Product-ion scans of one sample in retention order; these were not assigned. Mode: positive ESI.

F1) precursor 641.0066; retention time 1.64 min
m/z;intensidade
204.972;3
393.970;6
436.034;3
455.088;3
455.939;4
455.989;6
476.949;4
511.817;4
518.014;4
521.994;10
540.004;6
542.996;3
560.952;3
582.012;6
602.024;100
602.960;4
603.021;12
622.011;4
637.973;3

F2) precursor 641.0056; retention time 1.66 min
m/z;intensidade
168.031;5
227.947;5
307.986;6
328.991;4
332.908;4
358.766;4
433.978;5
468.740;4
477.988;5
497.997;6
539.999;7
563.006;5
582.020;8
602.027;100
603.025;13
641.003;14

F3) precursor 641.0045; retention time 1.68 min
m/z;intensidade
132.981;4
290.010;4
353.975;4
366.907;4
372.970;3
373.963;4
435.918;3
455.992;8
458.852;4
475.909;4
477.908;5
518.005;9
540.004;6
562.007;6
582.015;10
583.000;4
601.873;5
602.024;100
602.967;4
603.031;18
619.882;4
622.022;7
637.976;4
640.999;5

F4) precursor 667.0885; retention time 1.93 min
m/z;intensidade
227.039;3
279.079;2
288.925;3
331.953;3
354.808;2
354.919;3
364.002;3
385.793;3
408.885;2
415.966;4
416.941;3
477.974;5
478.005;5
527.714;2
540.013;15
558.030;3
601.963;5
602.028;5
621.918;5
622.025;100
623.025;16
624.044;4

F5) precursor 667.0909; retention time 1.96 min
m/z;intensidade
203.987;4
310.933;3
343.240;4
357.079;3
384.041;4
393.951;3
409.731;4
455.994;5
477.990;5
497.006;4
540.008;14
558.053;4
593.166;3
602.013;7
602.053;4
603.026;4
622.026;100
623.042;15
624.039;4

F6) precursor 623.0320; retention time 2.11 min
m/z;intensidade
125.993;3
269.936;5
287.947;5
289.942;7
290.927;4
291.939;4
309.952;3
329.958;4
331.952;12
333.949;3
351.959;11
352.943;4
353.955;5
373.962;4
391.973;3
393.970;23
395.965;4
413.976;13
415.972;14
455.987;20
457.983;7
475.994;24
476.999;3
477.988;39
478.987;5
540.005;100
541.009;10
558.016;34
559.020;5
623.032;88

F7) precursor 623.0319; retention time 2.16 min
m/z;intensidade
125.994;4
269.936;4
287.949;3
289.942;8
290.928;5
291.939;5
329.956;5
331.953;11
333.949;4
349.963;3
351.959;10
352.945;4
353.956;4
373.965;5
391.974;4
393.970;23
395.964;4
411.979;3
413.975;17
415.972;16
455.988;22
457.984;7
475.994;24
477.988;41
478.989;6
540.006;100
541.007;11
558.016;36
559.018;5
623.032;86

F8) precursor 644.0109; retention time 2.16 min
m/z;intensidade
181.963;6
186.017;9
223.965;6
286.875;7
288.989;7
290.001;6
311.753;6
334.012;6
450.866;5
455.917;5
455.995;10
460.756;6
518.003;8
521.999;6
538.002;8
548.050;6
562.011;9
582.005;17
582.918;7
602.019;100
603.028;13
619.974;10
639.956;8
644.014;56

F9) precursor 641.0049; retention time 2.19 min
m/z;intensidade
330.966;6
353.947;9
400.874;4
457.893;5
468.784;5
540.003;11
542.013;7
562.014;6
581.456;5
582.018;16
601.937;6
602.023;100
603.014;15
604.021;6
637.976;7
638.936;4
640.996;21

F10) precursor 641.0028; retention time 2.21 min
m/z;intensidade
148.088;4
267.946;4
328.227;4
371.944;3
393.976;4
455.991;4
459.978;3
501.982;4
518.003;4
541.003;6
582.016;11
583.024;6
593.946;3
601.943;6
602.022;100
603.033;11
604.027;6
619.956;3
641.006;7

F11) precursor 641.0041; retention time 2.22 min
m/z;intensidade
124.035;4
249.105;3
290.930;4
297.985;3
307.942;3
331.949;5
351.956;3
393.996;4
416.034;4
453.174;3
455.990;7
477.990;4
495.465;3
518.009;3
521.987;5
540.004;8
562.015;4
582.011;14
591.959;3
599.907;4
601.929;7
601.964;14
602.024;100
603.017;10
619.957;9
622.026;4
638.979;3
641.004;12

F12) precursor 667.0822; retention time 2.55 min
m/z;intensidade
125.999;6
248.914;4
284.930;3
352.031;6
353.972;4
404.948;4
473.980;4
481.160;4
539.996;13
549.824;4
597.069;3
622.027;100
623.023;11

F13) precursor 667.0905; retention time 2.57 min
m/z;intensidade
331.951;5
360.033;5
455.986;6
469.921;5
504.421;4
558.021;8
600.155;4
602.012;11
603.008;5
622.029;100
623.039;12

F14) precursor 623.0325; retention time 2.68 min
m/z;intensidade
125.993;4
269.938;4
287.947;5
289.944;7
290.928;5
291.939;4
311.947;4
329.958;5
331.954;13
333.949;4
349.963;4
351.959;10
352.946;3
353.956;5
371.969;3
373.965;4
391.973;4
393.971;23
395.966;5
413.976;16
415.973;14
455.987;21
457.982;6
475.995;22
477.990;39
478.988;4
540.006;100
541.010;12
558.016;32
559.019;3
623.032;84

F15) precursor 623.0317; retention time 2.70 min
m/z;intensidade
125.993;3
245.937;3
269.938;5
287.946;6
289.943;8
290.929;4
291.938;5
329.956;4
331.954;12
333.949;4
349.964;4
351.959;8
353.955;5
373.965;5
393.970;24
395.965;4
413.976;15
415.972;13
455.987;21
457.982;6
475.995;23
477.989;40
478.985;5
540.006;100
541.010;12
558.017;32
559.019;5
623.033;90

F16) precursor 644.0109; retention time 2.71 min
m/z;intensidade
141.986;7
167.942;6
195.022;7
204.974;6
224.982;8
228.969;10
274.914;6
298.955;6
312.385;7
319.094;6
338.954;5
371.959;8
374.013;6
374.957;8
412.966;6
435.985;9
456.004;10
456.873;7
456.985;6
498.987;6
501.936;6
518.003;7
537.986;6
540.010;6
552.973;6
562.030;7
581.909;9
582.006;10
583.013;6
601.940;7
602.021;100
603.026;27
619.968;11
637.927;8
639.963;6
644.008;42

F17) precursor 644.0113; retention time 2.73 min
m/z;intensidade
188.955;8
309.955;6
359.232;8
371.974;6
380.941;12
382.809;6
393.966;6
399.047;6
406.891;6
417.911;7
437.970;7
438.783;6
455.946;10
455.990;9
457.007;7
479.989;6
505.958;7
517.999;8
519.043;6
522.001;6
538.023;15
539.004;7
539.999;12
542.042;6
543.002;7
562.016;10
564.834;7
581.968;10
582.025;16
583.016;7
599.935;10
602.018;100
603.029;27
618.762;6
637.978;16
644.007;39

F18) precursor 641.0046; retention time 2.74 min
m/z;intensidade
269.970;7
274.965;4
329.964;6
340.090;4
352.936;4
371.970;4
393.966;4
416.986;4
518.014;8
540.015;4
582.018;8
601.950;9
602.023;100
603.029;21
604.019;6
622.040;5
630.990;4
637.990;7
641.007;9

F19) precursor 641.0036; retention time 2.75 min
m/z;intensidade
191.955;3
233.003;4
255.230;4
285.155;3
393.969;5
417.040;3
431.961;3
455.962;3
497.120;3
518.013;5
538.013;3
540.012;4
541.016;4
541.996;7
552.191;4
562.025;4
571.564;3
582.017;10
602.025;100
603.029;7
604.027;3
622.022;3
641.008;4

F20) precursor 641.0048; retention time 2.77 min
m/z;intensidade
101.066;4
162.043;3
164.926;3
203.055;4
237.145;4
333.759;4
369.979;4
373.963;4
424.932;3
451.983;4
455.998;4
517.971;4
522.006;6
523.054;4
540.007;7
541.987;6
542.022;5
553.946;4
562.008;9
582.023;8
599.973;4
601.956;13
602.023;100
603.026;18
616.004;4
624.520;4
630.994;4
637.954;4
641.010;5

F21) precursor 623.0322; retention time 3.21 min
m/z;intensidade
125.993;3
269.936;5
287.947;5
289.943;8
290.928;4
291.939;3
329.957;5
331.953;13
333.951;4
351.960;8
353.954;4
371.966;3
373.963;4
391.974;4
393.969;25
413.977;16
415.972;16
455.986;20
457.985;7
475.992;25
477.988;40
478.987;6
494.003;3
495.999;3
540.006;100
541.006;12
558.016;36
559.020;5
623.032;85

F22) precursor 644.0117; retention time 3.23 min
m/z;intensidade
142.087;7
183.076;6
190.974;5
197.126;6
270.976;5
274.930;7
311.934;6
366.888;5
381.923;6
437.998;6
455.981;10
459.957;6
461.050;6
464.165;6
518.007;13
519.991;13
540.990;6
558.986;6
562.018;9
582.013;22
600.934;5
601.958;10
602.025;100
617.952;6
619.968;6
637.968;9
639.952;8
641.008;14
644.018;53

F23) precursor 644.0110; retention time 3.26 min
m/z;intensidade
146.060;8
203.071;6
243.207;6
246.983;6
270.998;5
278.967;6
311.951;6
317.945;6
385.163;6
443.773;5
454.961;7
455.995;8
499.994;7
517.947;7
518.005;20
539.993;12
540.996;6
542.018;6
559.045;5
562.017;7
569.963;6
582.025;19
599.938;8
602.024;100
603.024;13
615.247;6
615.970;8
617.973;9
619.944;7
637.970;15
639.982;7
641.512;7
644.008;24

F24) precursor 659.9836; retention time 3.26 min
m/z;intensidade
113.075;8
138.989;4
318.162;6
348.877;5
372.971;5
391.115;5
396.237;5
417.208;4
418.237;6
461.999;5
517.957;6
582.016;7
595.060;5
602.024;14
657.298;10
657.375;100
658.373;25
658.414;9

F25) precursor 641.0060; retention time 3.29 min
m/z;intensidade
141.068;5
158.034;4
206.970;4
227.089;6
270.942;4
315.867;5
367.173;6
371.993;7
378.920;4
384.156;6
433.047;4
448.002;4
455.986;5
518.007;9
581.997;8
582.028;6
583.009;5
601.911;6
602.024;100
603.021;18
622.037;5

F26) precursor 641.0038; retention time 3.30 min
m/z;intensidade
187.074;4
245.131;4
260.948;5
299.997;4
303.103;4
310.979;4
344.936;4
352.940;4
355.027;4
455.932;4
476.441;4
478.128;4
516.973;5
518.019;4
561.997;5
581.150;5
601.930;4
602.021;100
603.029;14

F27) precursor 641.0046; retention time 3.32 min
m/z;intensidade
175.034;5
185.087;4
301.991;5
306.915;5
371.961;5
379.158;4
393.963;4
442.205;4
455.068;5
455.991;5
518.013;7
538.004;5
540.003;10
561.990;4
582.025;9
602.024;100
603.026;17
622.057;5
637.971;8

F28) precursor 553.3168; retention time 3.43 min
m/z;intensidade
97.072;7
99.992;8
130.101;6
160.064;7
163.047;6
190.972;6
213.097;7
217.129;6
225.014;7
225.041;9
230.105;5
254.117;6
273.950;6
304.879;6
316.859;6
331.896;8
342.146;5
343.086;6
387.118;6
416.662;6
471.995;6
551.316;6
553.318;100

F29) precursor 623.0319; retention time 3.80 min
m/z;intensidade
125.994;4
247.933;4
248.980;3
269.938;4
287.947;5
289.943;7
290.926;5
291.939;5
329.956;4
331.953;14
333.950;4
349.963;4
351.958;8
353.956;5
373.963;4
393.970;23
395.965;4
413.977;15
415.972;15
455.987;21
457.981;6
475.993;23
477.989;40
478.986;5
540.005;100
541.010;12
558.017;36
559.022;4
623.031;92

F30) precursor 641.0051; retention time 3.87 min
m/z;intensidade
133.083;5
138.983;5
151.982;5
185.094;5
197.079;4
200.084;5
252.151;4
267.013;4
271.079;4
272.942;5
283.054;4
296.868;4
327.099;5
336.057;5
354.884;6
359.248;4
377.165;6
413.265;5
419.138;5
487.444;4
497.425;6
538.016;8
540.006;6
562.022;6
566.610;5
582.004;7
582.055;8
602.027;100
602.967;11
603.017;11
617.966;6
622.021;16
623.031;5
625.085;5

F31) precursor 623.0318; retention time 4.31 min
m/z;intensidade
125.993;3
267.940;3
269.937;5
287.949;5
289.942;7
290.928;5
291.939;4
292.924;4
329.958;3
331.953;12
351.960;8
352.942;3
353.954;6
373.964;4
393.970;25
395.967;4
411.981;4
413.975;14
415.971;14
455.986;19
457.982;5
475.994;23
477.990;39
478.990;5
540.005;100
541.008;10
558.016;31
559.021;5
623.032;87

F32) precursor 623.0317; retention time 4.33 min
m/z;intensidade
204.975;3
269.938;4
287.947;4
289.942;6
290.927;3
291.938;5
292.924;3
311.946;3
329.957;4
331.954;13
351.959;9
353.954;5
373.962;5
391.975;3
393.969;25
395.967;4
411.979;3
413.977;15
415.971;14
455.988;20
457.984;5
475.992;22
477.989;38
478.988;4
495.999;3
540.006;100
541.008;12
558.017;33
559.019;4
623.032;87

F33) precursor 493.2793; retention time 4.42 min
m/z;intensidade
108.050;3
111.048;2
135.082;100
136.086;7
139.062;2
161.097;10
173.095;10
174.111;2
175.110;2
177.096;3
191.101;3
209.118;85
210.121;17
211.127;4
230.122;2
235.018;3
245.052;3
245.118;3
267.138;2
285.062;3
296.332;2
325.182;3
403.104;2
433.967;2

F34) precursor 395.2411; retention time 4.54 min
m/z;intensidade
109.100;6
123.017;5
156.103;6
158.155;11
168.922;5
181.090;9
205.998;5
209.151;6
222.002;5
250.886;5
253.072;5
263.075;5
273.028;6
284.144;4
299.010;6
299.035;6
299.081;5
343.270;5
355.959;4
395.240;100

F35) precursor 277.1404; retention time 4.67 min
m/z;intensidade
155.087;3
173.048;5
174.053;4
183.028;3
197.056;2
198.071;2
201.046;19
219.057;100
220.062;3
233.128;2
259.095;2
277.139;4

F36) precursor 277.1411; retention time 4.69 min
m/z;intensidade
106.082;3
128.067;2
129.069;3
171.035;4
173.052;4
176.076;3
178.022;2
200.998;2
201.047;35
202.050;2
203.102;2
206.987;2
219.010;2
219.058;100
220.058;5
277.141;8

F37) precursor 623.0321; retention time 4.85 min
m/z;intensidade
125.994;4
245.936;4
269.937;4
287.947;4
289.943;8
290.928;4
291.940;3
329.958;4
331.953;11
333.950;4
349.964;3
351.959;9
353.954;5
373.963;5
393.970;23
395.966;4
413.976;17
415.972;14
455.987;19
457.983;7
475.992;20
477.989;43
478.988;4
494.001;3
540.006;100
541.008;12
558.015;35
559.019;4
623.032;90

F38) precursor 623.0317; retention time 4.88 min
m/z;intensidade
125.994;4
204.974;4
269.937;5
287.951;4
289.942;7
290.928;4
291.938;4
292.925;3
311.945;4
329.959;3
331.954;13
333.951;4
351.959;9
352.942;4
353.954;6
371.966;4
373.963;5
391.974;3
393.970;25
395.965;4
413.976;13
415.973;13
455.986;21
457.982;7
475.992;22
477.989;42
478.985;4
540.005;100
541.008;13
558.017;35
559.019;5
623.032;89

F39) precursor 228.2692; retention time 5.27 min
m/z;intensidade
95.091;7
109.094;6
121.080;6
148.087;11
149.059;6
163.022;6
189.115;8
210.194;10
228.271;100

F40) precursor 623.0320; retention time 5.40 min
m/z;intensidade
125.994;4
269.938;4
274.933;3
287.948;5
289.943;8
290.927;5
291.941;4
311.949;3
329.958;6
331.955;14
333.949;5
351.959;9
352.943;3
353.955;6
373.964;4
393.970;22
395.966;6
411.979;4
413.977;14
415.973;14
455.986;22
457.983;7
475.993;23
477.989;41
478.981;4
540.006;100
541.008;14
558.016;37
559.017;3
623.032;92

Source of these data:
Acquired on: maXis
Run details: run type: blank
Title: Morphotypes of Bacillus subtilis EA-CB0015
